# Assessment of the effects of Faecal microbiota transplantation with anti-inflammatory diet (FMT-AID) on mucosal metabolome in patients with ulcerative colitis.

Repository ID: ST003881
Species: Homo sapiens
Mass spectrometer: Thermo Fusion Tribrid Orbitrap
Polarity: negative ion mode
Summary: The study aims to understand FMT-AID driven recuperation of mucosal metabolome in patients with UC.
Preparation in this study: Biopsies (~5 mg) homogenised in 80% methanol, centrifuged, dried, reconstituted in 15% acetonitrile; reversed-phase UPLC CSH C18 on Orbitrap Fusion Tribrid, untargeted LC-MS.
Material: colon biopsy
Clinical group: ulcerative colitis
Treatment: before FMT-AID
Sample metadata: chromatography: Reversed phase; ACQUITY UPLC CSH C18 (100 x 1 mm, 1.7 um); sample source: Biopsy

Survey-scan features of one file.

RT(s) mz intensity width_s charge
458 181.051 8.3e3 100 -
459 359.125 4.1e4 9 -
459 90.995 3.4e4 7 -
459 204.067 2.6e4 11 -
459 616.332 1.4e4 11 -
459 192.993 1.2e4 171 -
459 236.930 9.9e3 36 -
459 367.013 7.6e3 20 -
459 159.979 7.6e3 39 -
459 268.955 6.7e3 12 -
461 283.119 5.6e4 16 1
461 343.140 2.3e4 9 -
461 674.373 1.8e4 7 -
461 160.977 1.3e4 180 -
461 357.215 1.2e4 9 -
461 372.214 8.7e3 9 -
461 179.071 7.5e3 46 -
461 102.949 5.3e3 43 -
463 145.087 5.3e4 11 -
463 91.013 4.6e4 14 -
463 199.098 4.2e4 14 -
463 781.347 3.7e4 7 2
463 206.082 2.6e4 11 -
463 153.019 2.5e4 249 -
463 182.989 2.1e4 50 -
463 292.462 1.1e4 114 -
463 358.199 1.0e4 12 -
463 242.976 8.4e3 68 -
463 283.155 6.7e3 27 -
463 209.082 6.6e3 18 -
465 251.054 4.0e4 9 -
465 157.051 3.9e4 96 -
465 320.135 1.3e4 11 -
465 544.278 9.1e3 9 -
465 267.019 8.8e3 7 -
465 273.135 5.6e3 36 -
467 247.082 6.0e4 14 -
467 144.045 4.9e4 60 -
467 179.035 4.1e4 98 -
467 139.076 2.8e4 9 -
467 184.098 2.5e4 20 -
467 529.213 2.0e4 25 -
467 338.172 1.9e4 9 -
467 254.939 1.3e4 103 -
467 130.059 1.2e4 377 -
467 321.146 1.2e4 43 -
467 406.199 1.1e4 7 -
467 391.199 1.0e4 11 -
467 330.921 7.8e3 50 -
467 276.128 7.1e3 11 -
467 330.899 6.6e3 11 -
467 203.087 6.4e3 11 -
467 200.056 6.1e3 25 -
468 345.119 6.0e4 7 -
468 735.317 5.0e4 7 2
468 427.256 3.1e4 9 -
468 263.051 2.9e4 7 -
468 257.034 2.8e4 7 -
468 284.079 2.8e4 11 -
468 111.081 2.6e4 7 -
468 335.091 2.2e4 7 -
468 362.110 1.3e4 7 -
468 207.066 8.2e3 12 -
468 220.062 7.0e3 14 -
468 286.970 7.0e3 18 -
468 112.004 5.8e3 16 -
470 138.020 8.3e4 11 -
470 471.186 3.5e4 7 -
470 299.114 2.9e4 7 -
470 189.077 2.5e4 14 -
470 135.045 2.1e4 181 -
470 441.236 1.9e4 12 -
470 136.892 1.2e4 133 -
470 112.023 9.6e3 240 -
472 895.527 3.3e4 7 -
472 157.087 2.1e4 46 -
472 332.100 2.0e4 9 -
472 270.096 1.7e4 9 -
472 245.103 1.4e4 18 -
472 397.246 1.4e4 11 -
472 374.209 1.2e4 12 -
472 130.929 1.1e4 139 -
472 191.056 7.0e3 64 -
472 207.968 7.0e3 41 -
472 196.025 7.0e3 12 -
472 171.947 6.6e3 14 -
474 528.711 3.5e4 25 -
474 340.188 1.3e4 7 -
474 218.082 9.4e3 16 -
475 345.102 2.9e4 60 -
475 375.120 1.7e4 7 -
475 223.046 1.2e4 306 -
475 229.145 6.7e3 28 -
475 576.864 6.7e3 16 -
477 722.330 7.3e4 7 2
477 271.068 5.8e4 7 -
477 542.284 2.4e4 7 -
477 248.114 1.7e4 7 -
477 323.161 8.5e3 25 -
477 285.098 7.5e3 23 -
